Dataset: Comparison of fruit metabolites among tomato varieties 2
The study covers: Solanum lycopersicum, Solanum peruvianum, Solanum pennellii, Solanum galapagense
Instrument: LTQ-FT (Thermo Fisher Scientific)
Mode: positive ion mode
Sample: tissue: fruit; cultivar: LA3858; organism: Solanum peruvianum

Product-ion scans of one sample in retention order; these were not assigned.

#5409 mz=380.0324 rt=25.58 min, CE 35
311.9551:100

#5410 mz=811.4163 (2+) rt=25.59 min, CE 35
666.4230:15 679.9641:15 680.5743:44 722.9850:14 736.3174:9 736.9800:100 788.2541:11 788.9406:9 793.6080:9 1165.5530:15

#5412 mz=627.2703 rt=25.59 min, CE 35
314.2036:52 415.3263:54 417.4531:14 448.0323:12 454.0919:10 474.3411:16 481.1400:17 496.2465:13 548.7481:16 609.3475:100

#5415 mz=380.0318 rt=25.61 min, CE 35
311.9419:100

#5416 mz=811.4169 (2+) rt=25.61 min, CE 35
666.2266:12 680.2604:49 680.9661:16 722.8278:14 736.7647:100 737.4827:34 788.3360:19 1164.4353:9 1165.5332:18 1222.5046:10

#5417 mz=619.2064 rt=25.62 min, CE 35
233.1494:9 294.9634:10 300.1200:5 308.1904:100 309.1622:21 456.2596:6 471.4460:27 472.5431:7 489.1595:7 587.4738:6

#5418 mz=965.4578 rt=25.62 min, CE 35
637.2553:32 703.0461:41 718.3461:26 785.3547:65 802.8452:100 888.4536:39 924.9012:56 932.6979:98 947.1083:61 947.8049:29

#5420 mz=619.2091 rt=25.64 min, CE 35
179.1344:5 295.1430:11 308.1002:100 309.1736:16 324.9738:4 471.2166:18 489.1895:5 502.5007:9 600.2649:4 601.3195:7

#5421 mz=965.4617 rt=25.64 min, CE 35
445.3270:27 466.2456:26 602.7882:84 638.1650:63 641.1931:100 767.0854:48 881.3065:35 884.4190:45 935.5046:46 947.4690:66

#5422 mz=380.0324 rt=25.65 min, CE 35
311.9279:100

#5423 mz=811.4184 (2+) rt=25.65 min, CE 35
666.3247:9 680.4958:38 722.7841:9 736.9449:100 788.5105:17 793.5674:8 1164.6307:7 1165.5474:11 1166.4697:5 1222.4664:7

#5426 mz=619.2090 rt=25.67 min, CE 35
179.0079:10 295.0526:16 300.1390:6 308.0659:100 309.1041:14 325.0012:8 456.8310:21 471.2707:8 472.2154:4 587.2684:4

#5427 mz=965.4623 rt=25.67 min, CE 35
318.1912:81 658.1498:100 670.3489:53 750.5206:66 785.2547:32 804.6824:51 828.9407:28 852.6252:47 905.6214:70 947.0801:78

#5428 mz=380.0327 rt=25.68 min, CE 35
311.8976:100

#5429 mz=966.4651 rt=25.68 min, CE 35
610.5248:53 658.0834:50 770.4551:100 795.2123:80 803.1596:33 849.3118:53 905.6691:29 930.0899:100 934.0847:34 948.1330:97

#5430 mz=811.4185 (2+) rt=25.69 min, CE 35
666.3358:15 680.3924:57 722.9982:14 736.8018:100 737.5306:24 788.4993:22 1164.5396:7 1165.5623:19 1166.6140:7 1222.5555:7

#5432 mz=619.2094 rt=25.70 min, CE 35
179.0210:6 233.2149:6 293.2005:8 294.7792:14 300.1382:21 308.1436:100 309.1077:8 311.1674:5 456.5471:6 502.7092:8

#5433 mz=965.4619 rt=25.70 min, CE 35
657.1293:67 658.6953:63 766.8669:100 782.8864:90 785.2639:50 803.3445:100 833.5972:61 843.1794:56 929.5862:70 947.4109:49

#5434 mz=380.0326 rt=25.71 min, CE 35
311.9072:100

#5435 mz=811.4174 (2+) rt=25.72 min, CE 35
666.2897:13 680.3900:66 722.8001:18 736.7264:100 737.3724:43 788.7706:20 793.6812:16 1066.5210:12 1164.5415:10 1165.4916:25

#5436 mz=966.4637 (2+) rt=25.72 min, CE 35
458.2719:68 486.5339:29 608.9764:56 682.8918:54 804.0541:38 818.2254:56 825.4853:27 871.2400:30 887.8035:67 948.5129:100

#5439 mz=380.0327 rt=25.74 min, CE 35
311.9703:100

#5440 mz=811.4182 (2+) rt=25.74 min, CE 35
666.5244:10 679.8723:9 680.5082:41 722.9398:13 736.9669:100 788.5574:19 793.5920:10 1164.5029:7 1165.5245:14 1222.5740:7

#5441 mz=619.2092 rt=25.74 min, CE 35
294.9706:53 300.1941:100 301.0930:43 308.1422:97 457.0305:50 471.0502:49 490.4694:27 503.8498:37 520.5732:28 601.1795:77

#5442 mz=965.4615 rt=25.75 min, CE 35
493.2246:32 641.6161:40 657.5504:25 683.6661:49 709.5598:36 740.4095:26 753.5844:38 803.3918:56 829.8049:28 947.1845:100

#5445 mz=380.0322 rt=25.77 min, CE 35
311.9351:100

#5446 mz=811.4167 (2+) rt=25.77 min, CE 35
666.1425:11 680.2291:58 680.8782:14 722.8226:15 727.9924:8 736.7818:100 737.4662:34 788.5422:23 1164.5166:10 1165.5253:18

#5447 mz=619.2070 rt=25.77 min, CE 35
308.1438:100 407.3896:67 456.9614:37 472.4352:89 504.6974:33 555.3727:35 572.7596:28 587.1493:59 600.5066:30 601.2195:45

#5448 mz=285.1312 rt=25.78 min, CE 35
147.0724:100 148.0782:82

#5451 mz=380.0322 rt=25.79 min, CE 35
311.9200:100

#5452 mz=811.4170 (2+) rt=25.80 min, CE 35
666.1507:12 679.8148:11 680.5303:55 736.7430:100 737.4553:34 788.3602:18 794.0085:10 1164.4983:10 1165.5438:22 1222.5352:10

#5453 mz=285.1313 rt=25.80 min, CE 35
147.0686:100 148.0427:97

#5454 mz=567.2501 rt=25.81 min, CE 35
284.2207:100 307.2967:7 438.2587:6 470.4845:4 474.2188:4 523.5402:6 543.0458:6 543.8834:13 549.1105:22 553.9185:10

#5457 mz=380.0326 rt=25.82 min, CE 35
311.9699:100

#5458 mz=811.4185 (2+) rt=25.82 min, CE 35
666.1932:12 679.9231:14 680.5372:48 722.7881:16 728.0101:10 736.7704:100 737.4321:32 788.5416:21 794.0125:10 1165.5393:21

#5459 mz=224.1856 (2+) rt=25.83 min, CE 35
161.1298:5 178.2358:5 182.0103:3 183.0742:43 187.0363:4 194.0170:4 196.9553:4 200.5995:4 207.0938:100 208.1407:39

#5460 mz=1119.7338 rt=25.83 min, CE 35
589.6902:96 679.4241:21 792.4888:16 919.1924:39 993.4811:27 1041.2808:93 1083.5955:100

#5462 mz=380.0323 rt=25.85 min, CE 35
311.9394:100

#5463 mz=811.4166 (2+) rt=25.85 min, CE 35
666.4802:11 680.2462:47 681.1162:13 722.8315:12 736.3452:10 736.9976:100 788.4796:23 793.6357:9 1165.4719:15 1222.5532:9

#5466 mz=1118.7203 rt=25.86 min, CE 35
567.4412:19 667.0735:19 741.4039:7 939.4790:21 1003.2195:17 1026.3979:100

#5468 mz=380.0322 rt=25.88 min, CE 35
311.9087:100

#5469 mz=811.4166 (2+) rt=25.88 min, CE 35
666.2238:10 680.2404:49 680.9969:14 722.7827:9 736.7334:100 737.4750:31 788.5335:25 793.6657:10 1164.7488:11 1165.6045:18

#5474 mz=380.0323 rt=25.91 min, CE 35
311.9542:100

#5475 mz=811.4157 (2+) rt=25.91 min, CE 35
666.3307:15 680.2148:46 681.0591:17 722.7512:10 736.7823:100 737.4948:38 788.5101:25 1164.4763:7 1165.5363:22 1222.5063:8

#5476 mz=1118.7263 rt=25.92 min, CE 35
492.1414:24 642.4129:20 779.9634:98 860.2621:100 900.1892:58 996.2229:22 1008.1549:15 1018.1738:32 1060.6104:14 1090.4388:55

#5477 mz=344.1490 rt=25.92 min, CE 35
145.1160:8 175.0878:4 177.0888:100 207.0525:70 276.0591:3 326.1674:3

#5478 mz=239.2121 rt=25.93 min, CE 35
91.1112:6 133.1464:29 168.0778:6 193.1127:24 197.0745:19 203.1544:19 210.9893:8 221.1564:100 224.1921:18 229.1741:5

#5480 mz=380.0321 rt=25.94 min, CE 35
311.9094:100

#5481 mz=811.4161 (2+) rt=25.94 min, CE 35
666.5056:14 680.2131:50 681.0201:17 722.9963:14 736.7681:100 737.4679:35 788.4608:25 794.0267:9 1164.6682:11 1165.5815:17

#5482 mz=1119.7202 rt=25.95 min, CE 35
664.9729:64 906.0734:53 939.1549:100 957.3719:57 1084.3494:88

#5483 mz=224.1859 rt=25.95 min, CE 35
159.1051:3 161.0183:7 178.1080:7 182.8845:41 188.0557:4 196.0268:3 196.9928:3 207.1021:100 208.0902:46 210.0490:4

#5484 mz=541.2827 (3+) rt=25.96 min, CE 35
491.3392:13 497.8505:4 509.6818:12 525.6671:6 680.0159:3 736.5263:100 737.4554:2

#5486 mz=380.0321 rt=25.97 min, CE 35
311.9489:100

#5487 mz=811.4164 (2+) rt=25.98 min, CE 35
666.5432:11 680.4273:69 723.1873:12 728.1451:8 736.4368:25 737.0449:100 788.3232:12 1164.4929:8 1165.5049:17 1222.4412:11

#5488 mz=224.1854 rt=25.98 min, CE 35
154.1505:5 161.1253:4 183.0229:34 189.1068:5 192.9175:6 196.9755:6 205.9207:4 207.0512:100 208.0623:41 210.0690:4

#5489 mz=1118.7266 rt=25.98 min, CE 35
620.0525:57 644.2308:35 646.1203:35 719.9313:14 837.3829:100 902.3784:18 956.4985:24 984.2865:13 1058.7317:12 1060.4636:26

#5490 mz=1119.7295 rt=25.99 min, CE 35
424.4236:6 647.4687:18 795.7126:10 840.3281:4 841.5760:7 938.8119:9 1030.8497:100

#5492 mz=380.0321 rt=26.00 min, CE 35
311.9297:100

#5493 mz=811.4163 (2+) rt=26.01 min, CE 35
666.3322:17 680.2042:48 681.1250:14 722.9759:17 736.8444:100 737.5891:25 788.2714:19 788.9011:10 793.6837:10 1165.5122:16

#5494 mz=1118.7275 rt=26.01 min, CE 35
638.9139:11 705.4476:25 790.5463:39 813.9205:38 955.6729:21 956.7433:39 1056.3865:23 1082.4272:23 1086.1250:36 1100.4316:100

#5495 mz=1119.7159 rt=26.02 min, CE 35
365.2235:76 841.3258:97 982.4077:100 1059.4709:46 1061.4261:81 1062.7151:75 1089.6448:17

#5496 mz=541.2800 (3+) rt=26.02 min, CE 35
491.3472:12 497.9035:4 509.7559:8 525.7228:7 680.0386:5 736.5510:100

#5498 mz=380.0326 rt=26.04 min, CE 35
311.9181:100

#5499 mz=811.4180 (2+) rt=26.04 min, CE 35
666.2164:15 680.2407:48 680.8452:12 722.8208:11 736.7831:100 737.4984:32 788.5591:22 793.8419:7 1165.4667:20 1222.5537:10

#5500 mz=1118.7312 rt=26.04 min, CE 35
557.1102:17 632.0623:32 644.4774:87 924.4091:74 953.2493:33 956.3965:32 1030.6001:18 1052.5701:20 1073.7731:62 1086.4827:100

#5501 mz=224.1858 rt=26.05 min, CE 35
154.1795:6 179.9652:4 182.9227:49 193.0789:4 196.9613:7 200.8139:4 206.1541:6 207.0532:100 208.1189:41 215.2018:4

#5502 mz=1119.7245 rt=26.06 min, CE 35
835.1970:29 837.9465:75 891.6411:30 939.3904:39 972.4965:54 997.4933:100 1035.1589:35 1087.5515:29 1101.2905:44

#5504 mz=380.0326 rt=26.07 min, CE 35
311.9497:100

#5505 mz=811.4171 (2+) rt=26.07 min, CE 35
666.1912:12 680.2292:46 680.9781:13 722.7220:11 736.3361:12 736.9894:100 788.5727:18 793.6389:9 1164.5284:9 1165.5221:20

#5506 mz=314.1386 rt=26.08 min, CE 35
145.0893:7 177.0627:100

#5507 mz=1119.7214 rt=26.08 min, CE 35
629.3474:22 634.2667:47 926.2043:8 957.4193:26 981.0886:10 986.4224:31 1059.6659:28 1073.2725:18 1087.8201:100

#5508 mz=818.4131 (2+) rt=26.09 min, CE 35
665.9996:28 680.0237:74 736.5627:98 778.1291:61 786.3910:100 787.0350:58 800.8463:23 1065.4877:27 1164.5858:51 1221.5049:21

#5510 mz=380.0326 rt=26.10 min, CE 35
311.9861:100

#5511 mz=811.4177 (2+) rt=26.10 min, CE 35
666.4102:16 680.3984:53 723.0203:8 736.9433:100 788.3676:15 789.1236:7 793.7034:8 1164.5369:8 1165.5286:14 1222.5841:6

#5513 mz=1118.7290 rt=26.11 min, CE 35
806.1921:16 859.4427:24 892.0758:15 956.9196:11 972.4161:34 1021.2104:100 1058.6799:32 1064.0930:12 1074.3848:10

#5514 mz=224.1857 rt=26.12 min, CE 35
161.0797:7 178.1328:3 182.9146:58 193.0716:3 196.0206:8 197.0429:5 200.8556:3 206.1674:8 207.0570:100 208.0438:51

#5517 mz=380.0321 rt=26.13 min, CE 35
311.9289:100

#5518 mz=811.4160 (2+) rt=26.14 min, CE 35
666.1558:13 680.2623:59 680.9923:22 722.8447:14 736.7585:100 737.4775:39 788.5259:28 793.9588:12 1164.5414:10 1165.5345:23

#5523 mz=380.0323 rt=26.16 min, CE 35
311.9626:100

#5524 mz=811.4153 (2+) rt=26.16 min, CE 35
666.2560:9 680.3837:48 722.9583:14 736.9515:100 738.0010:5 788.6498:15 794.2977:6 1164.4707:7 1165.5334:17 1222.5928:7

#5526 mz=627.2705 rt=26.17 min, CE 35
177.1945:2 314.1484:100 396.4127:2 414.3098:6 415.2787:4 478.3051:3 594.1617:3 608.2172:22 609.3412:20 610.1606:4

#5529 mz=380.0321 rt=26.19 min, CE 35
311.9249:100

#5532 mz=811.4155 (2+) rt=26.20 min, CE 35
666.5539:11 680.3300:42 681.0472:11 722.8417:10 727.7906:5 736.9259:100 788.3072:10 1164.5490:7 1165.5229:14 1222.5229:7

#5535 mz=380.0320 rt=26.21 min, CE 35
311.9667:100

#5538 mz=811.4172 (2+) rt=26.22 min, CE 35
666.2564:11 680.2713:39 680.8787:11 722.8243:14 736.9219:100 788.3990:11 794.0716:8 1164.5642:8 1165.5055:17 1222.4497:7

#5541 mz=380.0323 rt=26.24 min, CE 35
311.9644:100

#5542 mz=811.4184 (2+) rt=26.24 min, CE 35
666.3332:17 680.3581:57 722.8069:12 736.4997:21 737.1572:100 788.2998:17 788.9485:12 794.0090:8 1165.4518:17 1222.5526:8

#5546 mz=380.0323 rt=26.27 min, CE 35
311.9344:100

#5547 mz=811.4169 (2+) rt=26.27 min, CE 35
666.5789:12 680.2433:59 681.0065:17 722.7936:13 736.7834:100 737.4623:36 788.5540:21 793.6548:12 1164.3892:9 1165.4919:19

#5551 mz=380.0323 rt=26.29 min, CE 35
311.9548:100

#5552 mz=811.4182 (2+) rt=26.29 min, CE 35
666.2332:14 680.3677:70 722.8288:12 728.0239:7 736.8152:100 737.4879:38 788.4882:25 1164.4418:9 1165.5347:20 1222.5436:9

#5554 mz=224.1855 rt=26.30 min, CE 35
124.1212:3 160.0903:3 161.1321:5 180.0436:3 183.0760:32 193.1505:3 196.1143:5 197.1041:3 207.1059:100 208.0492:47

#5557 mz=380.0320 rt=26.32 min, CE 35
311.9504:100

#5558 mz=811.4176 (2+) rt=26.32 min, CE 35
666.2335:11 680.2582:37 680.9983:14 722.8493:11 728.0758:9 736.3636:10 737.0253:100 788.6339:20 794.0339:9 1165.5984:14

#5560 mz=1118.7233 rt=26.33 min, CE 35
518.5075:42 602.1050:43 971.3456:53 1068.0698:49 1086.3994:100 1100.7255:74

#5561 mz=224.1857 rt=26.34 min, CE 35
159.0076:5 161.1481:9 178.1344:7 179.1422:7 182.9733:9 193.0924:7 197.1092:19 206.1278:11 207.0735:100 208.0840:37

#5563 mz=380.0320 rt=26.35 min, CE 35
311.9301:100

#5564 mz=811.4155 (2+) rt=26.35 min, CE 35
666.2687:17 680.2211:49 681.0516:18 722.8243:10 736.7596:100 737.5555:35 788.4828:25 793.6483:12 1164.5012:9 1165.5018:17

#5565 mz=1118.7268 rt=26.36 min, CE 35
644.6235:44 794.3093:33 795.4359:23 816.6466:29 938.3890:100 983.3888:28 1082.4255:53

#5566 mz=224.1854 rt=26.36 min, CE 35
154.0250:8 159.1077:5 183.0135:34 193.1278:7 196.0882:5 197.0463:15 206.1553:15 207.1212:100 208.1384:65 210.1362:5

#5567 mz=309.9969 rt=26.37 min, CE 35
177.0534:6 202.0065:7 204.0545:19 208.0028:5 244.0361:25 245.0741:5 246.0274:54 247.0662:8 267.9629:40 281.9957:100

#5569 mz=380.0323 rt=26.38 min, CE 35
311.9138:100

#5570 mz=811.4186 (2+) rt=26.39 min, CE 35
666.5654:13 680.2988:40 681.0547:10 722.9141:10 728.2455:8 736.9290:100 788.3600:11 1164.6598:7 1165.5715:13 1222.5055:7

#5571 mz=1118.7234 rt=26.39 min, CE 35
732.2910:65 750.2329:100 775.6477:60 810.6273:68 955.6823:66 1082.7355:38 1101.5708:50

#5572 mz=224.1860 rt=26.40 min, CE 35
153.1357:4 158.9784:5 161.0620:6 165.0503:4 183.0162:21 189.0131:5 197.0238:9 198.8073:4 207.1109:100 208.1686:35

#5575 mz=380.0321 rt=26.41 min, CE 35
311.9706:100

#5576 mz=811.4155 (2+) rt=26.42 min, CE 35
666.3177:14 680.3883:49 722.9716:14 736.8952:100 737.9615:5 788.4772:16 793.6821:9 1164.5159:7 1165.5531:14 1222.5179:5

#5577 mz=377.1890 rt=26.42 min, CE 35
256.2069:4 288.1259:39 308.0547:37 308.9536:100 359.1485:4

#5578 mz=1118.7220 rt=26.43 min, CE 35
485.2076:66 592.3587:28 682.3354:78 697.9921:89 730.6052:48 942.3533:39 956.4587:66 1020.7178:39 1100.2830:94 1101.3118:100

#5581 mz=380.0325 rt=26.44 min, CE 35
311.9703:100

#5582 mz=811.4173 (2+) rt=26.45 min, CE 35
666.1920:12 680.1718:46 680.9559:17 723.2174:14 736.7894:100 737.5062:32 788.3995:22 793.7567:9 1165.4651:17 1222.5598:10

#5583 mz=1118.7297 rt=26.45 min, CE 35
410.1388:83 518.4801:54 560.4769:26 574.8763:22 777.4839:100 902.7321:94 928.1407:23 1005.7764:20 1063.2440:46 1100.5271:39

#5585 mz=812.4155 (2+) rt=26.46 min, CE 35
680.2772:20 681.0981:52 723.9316:15 737.0554:66 737.7946:100 738.4717:20 789.4597:31 1165.5808:17 1166.6560:14 1167.5540:16

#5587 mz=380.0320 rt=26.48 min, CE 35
311.9220:100

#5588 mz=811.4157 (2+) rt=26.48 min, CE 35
666.1878:10 679.8777:15 680.5904:46 722.9643:14 736.7904:100 737.5383:28 788.3369:19 789.0009:8 793.6298:14 1165.5520:16

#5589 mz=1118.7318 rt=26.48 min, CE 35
372.7410:46 516.2523:34 682.4688:85 808.9685:76 841.5199:73 986.7499:42 1015.5950:38 1035.0297:93 1082.4818:100 1100.3252:54

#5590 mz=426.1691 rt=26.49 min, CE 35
280.1273:35 282.1133:12 408.2071:100 409.1551:21

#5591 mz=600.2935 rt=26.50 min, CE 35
350.2157:3 368.3526:5 453.2121:100
